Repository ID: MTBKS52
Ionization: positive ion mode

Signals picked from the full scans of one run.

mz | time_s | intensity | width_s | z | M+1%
113.033 | 578 | 9.1e0 | 4 | - | -
115.965 | 579 | 1.3e1 | 3 | - | -
169.988 | 580 | 1.7e1 | 4 | - | -
243.870 | 580 | 7.1e0 | 5 | - | -
113.966 | 581 | 3.0e1 | 3 | - | -
112.515 | 581 | 1.6e1 | 5 | - | -
113.014 | 581 | 1.4e1 | 3 | - | -
274.862 | 581 | 7.1e0 | 5 | - | -
117.926 | 582 | 8.1e0 | 5 | - | -
112.519 | 583 | 1.3e1 | 4 | - | -
100.009 | 583 | 1.0e1 | 4 | - | -
126.966 | 583 | 6.5e0 | 8 | - | -
114.019 | 583 | 6.1e0 | 3 | - | -
171.142 | 583 | 4.1e0 | 4 | - | -
158.005 | 584 | 3.0e1 | 6 | - | -
153.984 | 584 | 1.7e1 | 7 | - | -
116.972 | 584 | 3.0e0 | 5 | - | -
159.963 | 585 | 1.9e1 | 4 | - | -
101.006 | 585 | 6.0e0 | 4 | - | -
102.506 | 585 | 5.1e0 | 4 | - | -
125.997 | 585 | 5.1e0 | 4 | - | -
186.962 | 586 | 1.0e2 | 5 | - | -
187.961 | 586 | 9.1e0 | 4 | - | -
111.982 | 587 | 1.1e1 | 8 | - | -
130.971 | 587 | 9.1e1 | 16 | - | -
147.969 | 587 | 9.1e0 | 4 | - | -
143.961 | 588 | 2.7e1 | 6 | - | -
100.509 | 588 | 3.4e1 | 30 | - | -
139.982 | 588 | 1.9e1 | 5 | - | -
169.985 | 589 | 1.2e1 | 6 | - | -
148.970 | 589 | 9.1e0 | 3 | - | -
114.027 | 589 | 5.1e0 | 5 | - | -
111.981 | 590 | 1.0e1 | 3 | - | -
131.971 | 590 | 8.1e0 | 4 | - | -
165.988 | 591 | 1.0e1 | 5 | - | -
128.953 | 593 | 3.8e1 | 11 | - | -
149.952 | 593 | 1.4e1 | 4 | - | -
159.967 | 595 | 2.5e1 | 8 | - | -
171.993 | 595 | 2.2e1 | 6 | - | -
102.008 | 595 | 1.1e1 | 3 | - | -
158.009 | 595 | 2.8e1 | 5 | - | -
303.879 | 595 | 1.7e1 | 4 | - | -
113.014 | 595 | 1.5e1 | 3 | - | -
111.521 | 596 | 3.3e1 | 6 | - | -
145.932 | 596 | 1.8e1 | 4 | - | -
115.964 | 596 | 1.5e1 | 3 | - | -
1179.800 | 596 | 1.1e1 | 5 | - | -
117.936 | 596 | 7.1e0 | 5 | - | -
184.987 | 597 | 5.1e1 | 5 | - | -
112.516 | 597 | 2.2e1 | 3 | - | -
119.078 | 597 | 6.1e0 | 5 | - | -
111.524 | 598 | 3.1e1 | 6 | - | -
102.021 | 598 | 1.3e1 | 4 | - | -
113.968 | 598 | 3.8e1 | 6 | - | -
153.982 | 598 | 1.9e1 | 5 | - | -
416.252 | 598 | 9.1e0 | 3 | - | -
139.020 | 599 | 1.3e1 | 7 | - | -
183.083 | 599 | 2.3e1 | 5 | - | -
199.978 | 599 | 7.8e0 | 4 | - | -
187.998 | 600 | 5.1e0 | 3 | - | -
141.002 | 601 | 1.4e1 | 3 | - | -
165.989 | 601 | 1.0e1 | 5 | - | -
172.975 | 601 | 1.8e1 | 6 | - | -
139.984 | 602 | 2.2e1 | 9 | - | -
113.018 | 603 | 2.7e1 | 11 | 1 | 15
141.963 | 603 | 6.6e1 | 5 | - | -
304.874 | 603 | 5.1e0 | 4 | - | -
460.244 | 604 | 1.2e1 | 2 | - | -
111.524 | 605 | 3.8e1 | 7 | - | -
185.987 | 605 | 6.1e0 | 7 | - | -
100.504 | 605 | 2.2e1 | 4 | - | -
165.976 | 605 | 1.2e1 | 5 | - | -
153.980 | 606 | 9.1e0 | 3 | - | -
301.128 | 606 | 5.1e0 | 2 | - | -
102.092 | 606 | 8.1e0 | 6 | - | -
101.511 | 607 | 6.1e0 | 5 | - | -
141.954 | 607 | 5.4e1 | 4 | - | -
115.970 | 607 | 8.1e0 | 4 | - | -
100.012 | 607 | 6.1e0 | 4 | - | -
101.012 | 607 | 5.1e0 | 7 | - | -
1179.303 | 609 | 1.1e1 | 4 | - | -
275.866 | 609 | 6.1e0 | 5 | - | -
111.519 | 610 | 3.3e1 | 5 | - | -
117.945 | 610 | 6.1e0 | 6 | - | -
112.088 | 610 | 3.0e0 | 4 | - | -
112.967 | 610 | 1.3e1 | 3 | - | -
102.023 | 610 | 9.1e0 | 5 | - | -
256.934 | 611 | 5.2e0 | 4 | - | -
130.970 | 611 | 6.7e1 | 16 | - | -
128.958 | 611 | 3.0e1 | 7 | - | -
102.037 | 612 | 1.1e1 | 4 | - | -
147.042 | 612 | 5.1e0 | 5 | - | -
145.951 | 613 | 1.4e1 | 4 | - | -
186.967 | 614 | 9.3e1 | 7 | - | -
100.507 | 614 | 3.5e1 | 6 | - | -
113.014 | 615 | 2.2e1 | 6 | - | -
102.505 | 615 | 6.1e0 | 6 | - | -
172.984 | 616 | 1.8e1 | 4 | - | -
110.529 | 616 | 9.1e0 | 5 | - | -
111.518 | 616 | 2.9e1 | 3 | - | -
